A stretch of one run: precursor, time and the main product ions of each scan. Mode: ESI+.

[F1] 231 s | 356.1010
105.039[136]
106.045[139]
107.146[130]
116.058[142]
117.004[139]
121.064[1000]
122.072[147]
124.090[153]
127.054[121]
129.064[191]
135.081[150]
143.049[136]
144.011[142]
144.058[335]
145.063[243]
146.073[139]
151.075[318]
158.075[266]
159.080[179]
160.096[121]
163.068[150]
174.069[182]
189.091[217]
209.004[124]
209.091[118]
223.111[121]
226.092[139]
235.113[179]
240.043[179]
251.108[277]
266.129[662]
268.101[130]
282.125[199]
283.135[121]
284.143[171]
297.149[373]

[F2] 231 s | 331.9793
98.933[425]
179.073[317]
189.063[483]
191.069[325]
191.087[450]
198.906[442]
201.056[383]
207.906[317]
214.067[367]
216.083[342]
218.099[667]
219.090[342]
219.114[317]
222.087[358]
227.984[409]
231.069[333]
231.293[317]
233.073[409]
237.049[367]
244.075[592]
246.087[308]
247.075[409]
260.071[308]
267.044[333]
274.085[967]
275.085[517]
277.109[550]
283.992[367]
287.065[308]
289.078[392]
302.076[1000]
304.091[917]
305.084[358]
317.063[942]
318.077[542]
330.069[817]

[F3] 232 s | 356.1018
103.057[96]
107.049[107]
111.077[105]
121.064[1000]
122.071[187]
126.902[102]
143.047[111]
144.057[459]
145.062[109]
151.075[183]
155.054[111]
158.076[220]
159.076[125]
160.090[109]
163.081[151]
165.067[100]
173.099[116]
174.064[238]
175.079[102]
180.097[111]
182.071[218]
189.091[281]
191.082[114]
195.914[118]
209.102[109]
224.073[100]
229.139[125]
235.079[105]
235.117[109]
238.102[116]
251.103[466]
266.134[443]
267.837[105]
268.193[111]
296.849[98]
343.208[127]

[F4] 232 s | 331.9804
127.913[358]
131.898[366]
141.048[324]
146.950[372]
152.952[324]
157.068[352]
161.119[324]
179.036[317]
189.069[427]
191.094[345]
200.131[358]
216.077[883]
217.085[324]
218.937[290]
219.122[303]
233.080[427]
240.061[366]
244.073[310]
244.078[414]
246.090[427]
248.083[310]
251.092[290]
258.881[496]
264.050[290]
272.061[317]
273.079[372]
274.084[565]
275.094[676]
287.055[1000]
289.068[400]
304.093[579]
305.112[338]
314.927[331]
316.056[952]
318.074[469]
330.085[310]

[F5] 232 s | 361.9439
104.941[348]
122.032[348]
145.047[348]
148.040[400]
149.015[443]
151.050[330]
169.124[330]
187.090[357]
191.044[391]
218.070[443]
220.076[417]
245.722[539]
246.043[513]
247.058[339]
248.071[965]
262.026[721]
274.045[452]
276.060[939]
278.040[478]
285.853[461]
293.031[478]
302.047[374]
302.202[417]
303.049[600]
304.061[861]
305.069[339]
306.090[409]
320.047[391]
321.046[443]
330.309[513]
332.050[1000]
332.078[391]
333.059[357]
334.069[574]
344.064[400]
359.258[357]

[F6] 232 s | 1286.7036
95.988[103]
96.944[82]
98.013[120]
102.122[110]
117.995[80]
175.036[430]
188.806[174]
193.044[84]
205.197[120]
214.083[1000]
215.084[125]
215.113[80]
228.077[82]
232.093[88]
328.005[88]
366.129[140]
367.134[67]
367.157[101]
369.140[67]
403.156[153]
413.348[47]
472.791[67]
554.913[54]
582.742[105]
612.960[54]
695.710[49]
777.926[47]
782.234[95]
943.951[69]
944.004[159]
944.075[69]
944.966[114]
946.000[52]
1021.240[69]
1125.500[77]
1148.539[45]

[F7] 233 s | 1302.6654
108.025[52]
191.008[417]
214.084[396]
230.057[1000]
230.171[250]
231.071[417]
231.274[146]
232.732[333]
299.065[167]
379.195[323]
382.109[802]
383.089[354]
385.244[396]
403.142[396]
403.194[240]
412.070[52]
447.060[52]
470.768[271]
517.841[260]
605.376[104]
787.749[271]
794.994[344]
829.685[208]
859.618[448]
901.697[292]
1011.950[208]
1036.536[198]
1048.270[312]
1101.809[312]
1177.535[208]

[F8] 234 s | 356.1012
103.051[99]
121.065[1000]
122.065[171]
128.063[116]
143.046[158]
144.058[249]
145.160[103]
146.061[114]
151.071[173]
158.035[122]
158.073[150]
159.079[302]
161.059[116]
163.073[101]
174.068[181]
175.071[122]
176.058[108]
178.999[97]
189.091[361]
207.076[101]
213.037[112]
221.101[105]
224.085[186]
225.084[114]
232.247[103]
238.102[122]
251.106[257]
252.117[105]
253.086[112]
254.108[122]
255.931[118]
266.134[384]
267.135[118]
282.126[190]
283.121[99]
297.150[207]

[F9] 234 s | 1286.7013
95.118[109]
107.903[98]
141.865[74]
175.035[170]
214.084[1000]
215.035[200]
215.088[76]
216.097[72]
232.091[111]
232.098[87]
232.108[107]
316.147[59]
323.236[68]
336.669[76]
366.138[224]
367.128[111]
402.918[146]
403.178[78]
427.887[76]
432.809[107]
484.421[48]
540.780[63]
780.698[78]
851.114[74]
851.619[59]
861.931[59]
876.600[98]
943.990[65]
969.182[68]
1006.349[96]
1010.653[48]
1014.624[70]
1047.736[59]
1059.020[48]
1204.135[85]
1238.585[74]

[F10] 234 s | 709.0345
158.165[43]
175.040[333]
178.876[265]
193.129[402]
214.083[1000]
215.084[402]
228.029[402]
269.962[325]
316.087[239]
336.881[350]
345.887[325]
363.188[299]
365.130[299]
366.137[256]
367.128[256]
367.208[282]
403.142[222]
404.174[239]
429.783[385]
429.816[333]
434.828[316]
444.854[299]
498.958[299]
551.062[385]
632.644[265]
707.371[367]

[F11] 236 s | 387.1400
136.054[239]
151.075[205]
152.085[250]
176.066[188]
177.092[250]
178.113[239]
179.119[239]
192.079[193]
197.914[335]
203.851[170]
205.131[1000]
205.166[176]
205.765[97]
206.137[170]
207.089[108]
207.961[80]
208.809[136]
232.004[97]
237.076[250]
300.130[222]
310.851[227]
385.294[188]

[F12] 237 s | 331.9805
126.074[96]
189.070[225]
203.072[239]
204.073[103]
216.078[228]
217.093[162]
218.095[277]
229.058[102]
233.081[225]
244.076[252]
245.077[118]
246.090[352]
247.096[105]
248.101[132]
250.090[127]
259.065[137]
260.070[143]
261.075[202]
262.076[118]
274.084[1000]
275.088[355]
276.103[126]
277.107[213]
287.058[205]
288.065[116]
289.071[132]
290.069[135]
302.082[217]
303.083[260]
304.098[804]
305.098[156]
315.047[126]
316.060[255]
317.068[737]
318.070[249]
330.076[258]

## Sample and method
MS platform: maXis
Preparation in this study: Compounds diluted from 10 mM DMSO stock into methanol to 10 µM; Kinetex C18 column, 7 min water-acetonitrile gradient with 0.1% formic acid, Bruker maXis qTOF, positive ESI, data-dependent MS/MS.
Method: Bruker maXis qTOF, C18, positive ESI, data-dependent MS/MS
Run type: standard
Extract: methanol
Material: 3-Methoxy-dictamnine-4-(2,3,4-trimethoxy)-benzoic acid
Project: Pretwick Phytochemical Library (NIH)
